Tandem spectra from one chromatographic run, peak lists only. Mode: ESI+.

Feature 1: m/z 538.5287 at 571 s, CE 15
120.0825	24
129.1019	100
129.1067	19
155.0842	20
158.0919	23
168.0776	19
168.1038	19
176.1094	18
185.0579	28
195.1164	18
252.1325	26
298.6964	22
349.1114	21
410.6973	21
412.7122	19
422.2871	24
448.4768	31
468.4594	24
484.2400	18
485.2642	27
522.2512	19
530.3939	18

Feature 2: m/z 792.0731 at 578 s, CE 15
129.1025	30
185.0924	5
213.0869	9
226.1186	14
240.1328	6
722.8645	6
723.3592	5
745.1230	5
745.6165	3
773.8991	5
774.3835	4
779.9052	4
785.2583	4
786.0697	4
788.9097	6
789.0602	4
789.2347	8
789.3932	5
789.5654	4
789.9099	4
790.4098	4
792.0726	100

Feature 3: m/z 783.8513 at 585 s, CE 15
101.0697	34
110.0720	100
120.0807	36
129.1024	97
141.1019	43
169.1339	37
199.1076	48
212.1047	30
226.1184	49
227.1016	40
697.3707	32
719.0313	37
719.5054	35
726.5417	36
740.0472	34
743.5975	40
757.3794	48
759.3531	32
774.1665	49
780.2123	30
780.6564	41
782.0921	32

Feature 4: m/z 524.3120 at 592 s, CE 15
110.0695	20
110.0727	18
120.0820	20
129.1028	34
136.0795	24
153.1067	18
188.0736	15
229.9627	27
244.1313	12
280.1678	19
294.1817	17
352.1963	12
370.2763	18
400.2940	16
411.1852	13
477.2731	12
481.3503	12
495.2860	16
507.7260	13
515.8845	19
522.3809	16
524.3141	100

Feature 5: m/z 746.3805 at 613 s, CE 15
108.1011	20
115.0882	18
120.0813	49
129.1024	100
136.0755	32
240.1335	18
331.1629	28
601.3343	22
630.3590	22
644.3374	19
644.3486	46
644.8533	31
645.3509	31
654.1229	19
685.9200	19
686.3724	35
686.5738	86
686.7640	22
705.2136	20
708.1340	23
713.9430	40
736.2402	17

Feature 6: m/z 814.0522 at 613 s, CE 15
129.1033	100
136.0774	32
148.0043	39
183.1135	35
644.3446	48
644.3591	37
683.3672	34
686.5902	36
694.8409	36
714.1647	41
714.6108	39
720.3837	32
774.9510	31
779.1782	31
779.6631	34
780.6751	46
796.9320	36
800.3939	31
802.8146	61
802.9302	78
803.1880	83
811.3583	37

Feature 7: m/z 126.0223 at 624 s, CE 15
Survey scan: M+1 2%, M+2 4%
102.0462	100
106.2796	37

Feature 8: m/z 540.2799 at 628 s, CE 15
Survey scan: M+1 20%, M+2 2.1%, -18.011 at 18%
148.0044	100
149.9998	53
394.2461	9
394.2744	10
396.2602	14
412.2495	21
412.2586	12
413.2610	14
414.2565	31
485.2471	31
486.2464	22
487.2682	7
503.2595	40
504.2625	15
521.2424	7
521.2556	40
521.2773	18
521.2928	10
522.2495	11
522.2685	25
522.2835	7
540.2752	21

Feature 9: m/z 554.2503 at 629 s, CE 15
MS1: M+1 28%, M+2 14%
126.0245	19
148.0036	86
393.2373	71
411.2498	100
412.2518	43
429.2471	24
429.2580	51
429.2666	63
430.2603	21
460.2478	29
482.2305	37
496.2724	24
516.2017	18
516.2130	17
518.2472	29
535.2266	38
536.2118	32
536.2341	44
536.2537	28
536.2654	38
537.2298	26
540.2318	22

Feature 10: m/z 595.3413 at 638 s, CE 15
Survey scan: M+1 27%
124.0746	37
142.0757	28
165.1286	30
180.1027	66
183.1162	27
196.1248	30
345.1793	46
408.0989	28
438.2686	27
467.1956	26
470.2629	30
483.2320	47
509.2329	27
517.1882	28
518.2243	50
536.1574	36
537.1876	36
537.2269	29
537.2377	27
554.2084	30
554.2426	100
555.2464	60

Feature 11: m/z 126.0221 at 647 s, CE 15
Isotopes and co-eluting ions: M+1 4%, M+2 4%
101.0353	4
101.0427	5
102.0446	32
102.0476	100
103.0505	5
106.0795	14
113.8800	5

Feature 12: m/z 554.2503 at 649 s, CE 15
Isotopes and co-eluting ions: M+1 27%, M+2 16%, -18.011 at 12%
134.8725	5
139.9481	6
146.0133	4
148.1730	4
158.0653	5
169.1890	4
203.0509	5
411.2271	23
412.2324	7
429.2383	30
430.2399	7
500.2154	63
501.2172	20
502.2163	12
518.2206	16
518.2325	31
519.2319	13
536.2347	43
536.2469	10
537.2394	12
538.2384	7
554.2438	100

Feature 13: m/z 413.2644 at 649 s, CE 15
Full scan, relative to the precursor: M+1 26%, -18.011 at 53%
107.0840	1
131.0822	1
134.0640	1
135.0697	1
156.0904	1
157.1007	1
167.0427	1
176.1064	1
182.0584	1
182.0646	5
183.0655	1
195.1135	1
198.1357	1
201.1670	1
211.2686	1
219.1532	1
222.0915	1
222.0993	1
225.1688	1
233.1313	1
238.1255	2
413.2646	100

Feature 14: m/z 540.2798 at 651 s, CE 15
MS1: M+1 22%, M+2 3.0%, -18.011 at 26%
148.0041	89
150.0004	25
338.2576	7
359.2322	9
360.2339	15
360.2411	10
378.2466	17
395.2541	39
396.2580	78
397.2591	21
413.2642	53
414.2687	90
415.2697	29
485.2500	100
486.2470	61
487.2444	11
487.2548	7
503.2608	58
504.2592	31
521.2732	24
522.2614	9
522.2718	10

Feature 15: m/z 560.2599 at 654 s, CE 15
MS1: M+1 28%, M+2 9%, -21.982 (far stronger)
253.1332	1
542.2504	5
543.2551	1
560.2604	100

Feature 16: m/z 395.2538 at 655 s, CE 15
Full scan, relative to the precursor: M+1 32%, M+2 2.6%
105.0714	3
119.0855	3
143.0856	2
159.1175	2
205.0556	58
206.0577	8
207.0521	2
220.0786	100
221.0823	13
222.0730	4
395.2547	14

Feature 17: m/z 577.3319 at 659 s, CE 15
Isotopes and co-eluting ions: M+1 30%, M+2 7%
104.1074	2
148.0047	2
184.0743	4
401.1844	3
401.1921	7
402.1940	2
402.2053	5
416.2905	4
502.2299	7
503.2339	2
518.2220	7
519.2340	3
520.2365	3
524.2759	6
536.2327	21
537.2370	8
538.2438	5
542.2935	6
543.2954	3
560.2998	2
560.3314	2
577.3326	100

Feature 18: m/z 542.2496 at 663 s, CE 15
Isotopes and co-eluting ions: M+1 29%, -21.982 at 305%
504.2658	1
524.2338	1
524.2467	1
525.2460	1
542.2503	100

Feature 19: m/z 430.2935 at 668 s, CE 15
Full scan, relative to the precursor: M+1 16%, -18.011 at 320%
105.0700	7
107.0862	6
119.0858	11
131.0863	7
133.1014	4
143.0862	5
145.1009	8
147.1164	5
157.1007	12
159.1171	11
171.1170	5
173.1321	5
183.1164	5
185.1330	5
197.1339	4
199.1476	7
209.1299	6
213.1662	5
225.1644	7
319.2412	7
337.2515	9
430.2912	100

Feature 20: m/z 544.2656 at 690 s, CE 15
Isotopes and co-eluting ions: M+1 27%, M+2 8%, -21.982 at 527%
526.2541	2
544.2663	100

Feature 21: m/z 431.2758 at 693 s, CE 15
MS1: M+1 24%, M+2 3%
431.2757	100
431.3624	1

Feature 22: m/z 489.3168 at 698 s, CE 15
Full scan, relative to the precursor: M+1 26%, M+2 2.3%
105.0704	7
119.0869	13
133.1019	9
135.1174	8
145.1022	10
157.0997	9
159.1175	11
161.1335	9
171.1176	9
185.1345	8
187.1477	11
195.1169	8
211.1466	7
213.1673	12
251.1800	11
409.1774	9
427.3105	8
429.2264	8
447.2416	8
453.2681	9
471.3130	8
489.3177	100

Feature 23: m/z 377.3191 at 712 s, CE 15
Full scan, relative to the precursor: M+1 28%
105.0707	15
107.0860	12
119.0854	11
131.0860	17
142.0780	10
143.0875	14
145.1022	22
155.0861	14
157.1011	22
159.1179	19
161.1340	12
169.1004	17
171.1180	14
183.1161	20
195.1177	12
197.1294	13
239.1785	16
251.1818	11
253.1936	16
265.1921	11
281.2263	25
377.3185	100

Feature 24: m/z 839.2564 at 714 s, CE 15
104.0539	21
110.0721	30
120.0814	100
129.1008	43
157.0974	38
169.1331	23
170.0915	25
172.1152	46
173.1275	45
217.1371	77
218.1387	23
226.1545	63
233.1644	33
261.1591	60
301.1295	38
333.1538	25
343.1578	25
404.2170	22
629.3616	25
759.4318	23
802.4243	31
826.4520	30

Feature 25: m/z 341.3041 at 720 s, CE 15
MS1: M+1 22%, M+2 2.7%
109.1032	8
119.0876	20
142.0741	15
143.0848	11
147.0814	8
147.1178	13
155.0875	8
167.0886	8
171.1154	8
179.0863	8
193.0964	9
214.8607	12
218.0505	10
231.1175	8
238.0471	8
240.2310	17
241.2375	9
261.1089	9
282.2728	14
285.2746	10
295.1747	8
341.3061	100

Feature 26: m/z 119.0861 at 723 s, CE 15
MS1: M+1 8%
104.0631	24
115.0557	100

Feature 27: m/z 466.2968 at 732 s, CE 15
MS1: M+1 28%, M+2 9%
104.1078	29
105.1107	2
107.0862	3
119.0859	2
121.1016	3
125.0004	27
126.0221	11
133.1013	3
135.1172	3
145.1019	4
147.1158	3
161.1323	3
166.0625	8
177.1290	2
184.0736	100
185.0736	3
185.0785	4
285.2409	4
323.2742	6
341.2838	5
450.2971	6
466.2968	9

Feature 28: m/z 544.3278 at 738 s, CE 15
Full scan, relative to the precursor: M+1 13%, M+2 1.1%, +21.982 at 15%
104.1073	31
105.1063	2
105.1105	4
119.0839	2
125.0004	16
166.0632	2
167.0637	2
184.0740	100
185.0759	25
186.0794	9
359.2570	3
487.2777	4
525.3093	4
525.3203	3
526.3154	4
544.3331	12

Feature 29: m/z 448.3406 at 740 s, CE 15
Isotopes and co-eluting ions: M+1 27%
105.0702	5
107.0863	3
109.1015	2
117.0709	3
119.0863	5
121.1020	5
129.0701	3
131.0862	4
133.1019	4
135.1166	2
143.0853	2
144.1020	11
145.1022	4
147.1167	4
157.1027	1
159.1167	2
161.1328	2
171.1169	2
185.1323	2
189.1275	1
203.1797	2
448.3403	100

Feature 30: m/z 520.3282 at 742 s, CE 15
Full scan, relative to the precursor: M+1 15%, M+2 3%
102.0913	10
104.1074	39
105.0665	7
105.1114	5
119.0870	5
123.1194	5
124.9991	20
148.0018	6
166.0641	7
184.0734	100
185.0769	18
223.9990	9
242.9967	6
266.2860	8
282.0023	5
395.2486	6
395.2570	19
460.2398	9
479.2207	8
484.2467	9
503.3165	6
520.3271	10

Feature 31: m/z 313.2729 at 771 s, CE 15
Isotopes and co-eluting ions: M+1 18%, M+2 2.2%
109.1033	18
127.9673	21
135.1156	21
136.8972	14
168.9790	21
170.9409	14
181.9280	34
184.0720	14
187.1688	23
199.1362	11
199.9427	15
200.8411	11
240.9892	14
243.0001	19
252.1561	26
254.9538	15
255.9124	16
257.2448	11
272.0149	13
285.1639	11
299.1011	19
313.2761	100

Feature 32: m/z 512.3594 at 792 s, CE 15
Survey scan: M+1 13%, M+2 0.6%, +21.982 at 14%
104.1075	25
105.1111	7
125.0004	19
166.0629	5
184.0734	100
185.0768	26
186.0783	8
328.2912	4
493.3461	10
494.3493	3
512.3605	10

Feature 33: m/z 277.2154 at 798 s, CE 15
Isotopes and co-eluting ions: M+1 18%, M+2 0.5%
128.0620	5
129.0716	2
170.0290	3
171.0350	8
173.0525	5
183.0342	5
201.0469	100
202.0512	7
236.9483	2

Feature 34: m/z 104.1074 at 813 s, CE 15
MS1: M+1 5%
102.9800	100
104.2857	85

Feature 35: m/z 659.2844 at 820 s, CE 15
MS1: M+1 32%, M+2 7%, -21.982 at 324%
105.0692	5
111.0438	4
117.0923	6
123.0461	7
124.9998	13
131.0713	4
137.0801	4
184.0740	100
184.0806	18
283.2663	8
284.9739	5
295.3142	4
298.9957	4
355.3206	17
418.2099	5
428.3142	5
485.3604	4
486.3620	6
495.4362	8
497.2137	4
574.3473	10
586.1729	4

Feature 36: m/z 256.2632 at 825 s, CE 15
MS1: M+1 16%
100.0758	3
102.0915	9
103.9204	4
104.1098	6
116.1054	5
119.0849	7
132.0918	5
135.1744	3
141.0748	3
142.0802	5
157.1035	5
163.1464	4
169.9472	3
182.0938	4
185.1293	3
188.0861	4
199.1496	3
205.2196	3
210.0257	4
219.0730	3
235.7553	3
256.2632	100

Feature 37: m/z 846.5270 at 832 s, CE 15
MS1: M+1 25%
184.0737	36
277.2152	3
575.5026	4
589.4763	6
597.4824	5
662.4587	7
662.4819	6
663.4623	5
663.4766	7
663.4910	5
664.4916	5
780.5396	5
780.5538	7
785.4423	5
785.4575	8
786.4528	62
787.4551	63
788.4518	20
788.4763	3
789.4625	5
844.5212	9
846.5292	100

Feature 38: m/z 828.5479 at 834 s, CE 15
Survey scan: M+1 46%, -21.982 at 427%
146.9821	8
184.0734	18
513.2352	3
623.5007	10
624.5046	5
644.4716	2
645.4824	98
646.4864	46
647.4893	11
769.4741	53
770.4774	26
771.4808	7
828.5477	100

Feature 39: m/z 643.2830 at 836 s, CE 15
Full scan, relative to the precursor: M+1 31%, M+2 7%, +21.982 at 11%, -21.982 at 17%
105.0697	2
119.0872	2
176.9930	6
203.0530	5
265.0041	7
265.0104	7
283.0186	36
284.0217	3
357.0570	2
361.2685	2
361.2754	2
401.2642	11
463.2204	55
464.2239	12
465.2217	2
465.2354	2
481.2311	13
482.2387	2
600.4845	3
601.4932	2
625.2708	5
643.2819	100

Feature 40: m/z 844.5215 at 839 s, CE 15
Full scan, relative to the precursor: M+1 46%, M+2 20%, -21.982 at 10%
184.0743	5
589.4774	2
623.5037	3
661.4590	8
661.4769	4
662.4664	5
784.4388	2
785.4479	68
786.4511	36
787.4330	2
787.4534	12
787.4884	2
788.4462	2
788.4672	2
844.5219	100

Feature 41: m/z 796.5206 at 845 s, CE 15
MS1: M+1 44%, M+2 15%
125.0005	7
184.0734	100
185.0759	2
613.4727	3
615.4938	2
617.4524	5
671.5027	2
672.4949	3
736.4349	2
737.4500	39
738.4408	5
738.4580	11
738.4754	2
739.4564	4
741.4349	3
796.5219	60

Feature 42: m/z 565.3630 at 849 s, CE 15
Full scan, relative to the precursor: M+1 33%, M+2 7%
176.9885	3
178.9620	4
184.0712	5
184.0775	5
192.9806	8
193.0168	100
194.0137	11
194.0202	7
195.0136	11
195.0210	2
209.0119	20
210.0094	5
211.0264	6
283.2791	3
310.3087	4
341.3004	4
435.3012	2
507.2512	2
547.3511	2
565.3605	51

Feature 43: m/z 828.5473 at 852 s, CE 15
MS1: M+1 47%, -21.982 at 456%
125.0002	4
146.9822	10
184.0736	37
513.2361	3
623.4991	10
624.5032	4
643.4694	3
644.4715	13
645.4823	97
646.4864	46
647.4894	12
768.4616	5
769.4748	51
770.4784	27
771.4814	7
828.5474	100

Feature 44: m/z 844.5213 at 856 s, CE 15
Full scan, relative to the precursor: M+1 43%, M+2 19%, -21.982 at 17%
162.9558	1
184.0727	3
277.2151	2
623.5023	2
661.4477	3
661.4606	6
661.4808	4
662.4532	2
662.4688	2
662.4845	2
663.4593	2
663.4921	4
783.4421	2
784.4354	7
784.4501	3
785.4482	71
786.4520	33
787.4534	12
788.4532	2
844.5210	100

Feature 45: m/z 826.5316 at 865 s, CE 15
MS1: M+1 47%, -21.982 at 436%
125.0005	6
146.9819	12
184.0736	75
513.2292	4
513.2425	2
621.4858	8
622.4901	4
623.4988	8
624.5034	2
643.4665	98
644.4705	45
645.4813	72
646.4823	16
646.4952	8
767.4587	53
768.4609	27
769.4719	41
770.4776	16
826.5321	100

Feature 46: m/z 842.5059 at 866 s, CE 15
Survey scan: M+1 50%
124.9998	2
162.9536	2
184.0729	18
277.2149	3
331.1000	3
589.4764	4
589.4869	2
621.4877	2
659.4384	9
659.4655	2
660.4464	5
661.4426	3
661.4556	4
661.4760	3
661.4933	2
662.4484	2
783.4332	61
784.4359	40
785.4460	58
786.4537	19
824.5715	2
842.5041	100

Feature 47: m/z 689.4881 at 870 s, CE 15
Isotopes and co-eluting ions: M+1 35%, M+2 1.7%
124.9987	17
125.0052	5
160.0799	5
173.1315	6
184.0728	100
184.2229	5
205.0793	5
227.1955	7
390.2927	5
421.2795	5
425.3705	5
426.7555	8
509.2029	7
509.2130	6
511.2154	5
545.4534	5
565.3943	6
595.0448	5
673.4918	6
673.5014	5
673.5157	5
689.4950	31

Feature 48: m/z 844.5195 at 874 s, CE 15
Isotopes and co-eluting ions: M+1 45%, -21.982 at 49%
162.9564	3
184.0739	35
219.1746	14
220.1792	5
277.2151	12
551.5073	4
589.4772	12
590.4779	3
661.4486	6
661.4641	6
661.4817	5
662.4639	3
783.4404	4
784.4346	27
784.4591	4
785.4451	60
786.4476	22
786.4670	8
787.4606	32
788.4716	5
842.5147	3
844.5226	100

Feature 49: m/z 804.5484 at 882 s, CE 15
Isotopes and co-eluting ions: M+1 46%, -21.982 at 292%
125.0002	6
146.9826	4
184.0735	100
185.0768	4
313.2724	2
599.4989	2
621.4827	36
622.4868	17
623.4913	4
745.4747	19
746.4774	8
747.4821	3
804.5479	51

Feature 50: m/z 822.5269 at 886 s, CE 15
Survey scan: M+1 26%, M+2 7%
125.0006	5
162.9561	2
184.0735	59
185.0776	7
638.4608	9
639.4594	7
639.4741	4
643.4641	8
643.4770	3
761.4271	3
761.4487	15
762.4514	80
763.4543	63
764.4351	3
764.4507	9
764.4662	9
765.4536	3
767.4523	2
767.4651	3
820.5173	7
820.5370	3
822.5262	100

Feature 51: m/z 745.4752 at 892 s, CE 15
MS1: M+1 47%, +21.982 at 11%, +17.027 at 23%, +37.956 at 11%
125.0002	6
146.9826	8
184.0734	100
185.0752	7
255.0160	2
489.2308	2
490.2335	2
599.5181	2
600.5058	2
621.4819	63
622.4811	19
622.4951	10
623.4931	5
745.4760	35

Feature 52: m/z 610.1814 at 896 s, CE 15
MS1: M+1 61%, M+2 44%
147.0660	26
149.0464	7
221.0837	53
222.0846	11
265.0187	7
266.9980	82
267.9985	18
268.9932	10
281.0504	58
282.0467	7
282.0550	7
283.0474	10
285.0092	8
326.9641	13
355.0689	100
356.0694	35
357.0605	8
357.0689	20
384.9534	7
400.9838	27
401.9832	11
415.0352	6

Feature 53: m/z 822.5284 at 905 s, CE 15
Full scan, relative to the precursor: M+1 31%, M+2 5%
125.0002	9
184.0736	100
185.0778	9
600.5063	2
638.4614	7
639.4507	2
640.4534	3
643.4671	3
761.4377	3
761.4559	5
762.4546	47
763.4368	11
763.4556	27
764.4478	7
764.4653	3
765.4770	4
820.5154	5
822.5188	32
822.5375	33

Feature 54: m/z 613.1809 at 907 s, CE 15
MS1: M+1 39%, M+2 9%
147.0660	29
148.0666	11
149.0633	11
221.0844	38
222.0846	21
223.0823	37
266.9985	58
267.9992	37
268.9966	64
269.9964	21
281.0508	37
282.0524	30
283.0487	52
284.0500	14
328.9627	14
355.0685	38
356.0693	46
357.0669	100
358.0672	42
359.0652	15
402.9814	31
403.9770	9

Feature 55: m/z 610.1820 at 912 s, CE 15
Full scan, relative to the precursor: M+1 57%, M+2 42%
147.0660	22
149.0452	6
207.0324	5
221.0843	47
222.0851	9
250.9677	6
265.0195	7
266.9987	75
267.9992	17
268.9962	9
281.0507	51
282.0512	12
283.0483	6
326.9652	11
355.0691	100
356.0696	32
357.0673	18
400.9832	23
401.9833	8
402.9812	5
415.0351	6
610.1823	5

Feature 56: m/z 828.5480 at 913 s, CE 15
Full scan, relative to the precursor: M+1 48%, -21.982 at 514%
125.0006	5
146.9821	10
184.0735	62
185.0756	2
337.2714	3
489.2350	4
623.4999	7
625.5154	3
645.4830	100
646.4863	46
647.4951	25
648.4982	6
769.4745	47
770.4775	22
771.4313	2
771.4847	12
772.4984	2
828.5476	100

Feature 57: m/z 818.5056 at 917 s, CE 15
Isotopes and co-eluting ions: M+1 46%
125.0001	6
162.9564	3
184.0735	100
185.0770	5
635.4424	7
637.4476	3
637.4697	2
759.4332	43
760.4357	24
761.4468	29
762.4492	10
818.5060	65

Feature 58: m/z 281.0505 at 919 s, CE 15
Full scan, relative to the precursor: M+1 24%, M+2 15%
176.9870	9
178.9608	10
178.9670	30
179.0023	11
191.0022	24
192.9798	27
201.0482	10
202.0481	17
205.0159	23
206.9967	9
207.0303	15
222.9375	34
236.9501	12
248.9876	100
249.9864	13
250.9676	66
250.9817	21
265.0171	38
265.0247	19
266.0183	11
266.9995	61
281.0499	34

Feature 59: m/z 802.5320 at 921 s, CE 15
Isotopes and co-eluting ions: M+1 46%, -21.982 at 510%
125.0005	7
146.9823	11
184.0736	94
313.2722	7
441.2366	2
487.2207	3
597.4854	7
598.4886	3
619.4671	94
620.4705	42
621.4803	34
622.4857	10
743.4589	48
744.4620	22
745.4709	19
746.4750	6
802.5319	100

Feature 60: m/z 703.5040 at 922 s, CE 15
124.9998	9
184.0738	100
185.0751	6

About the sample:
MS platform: Waters SYNAPT G2-S
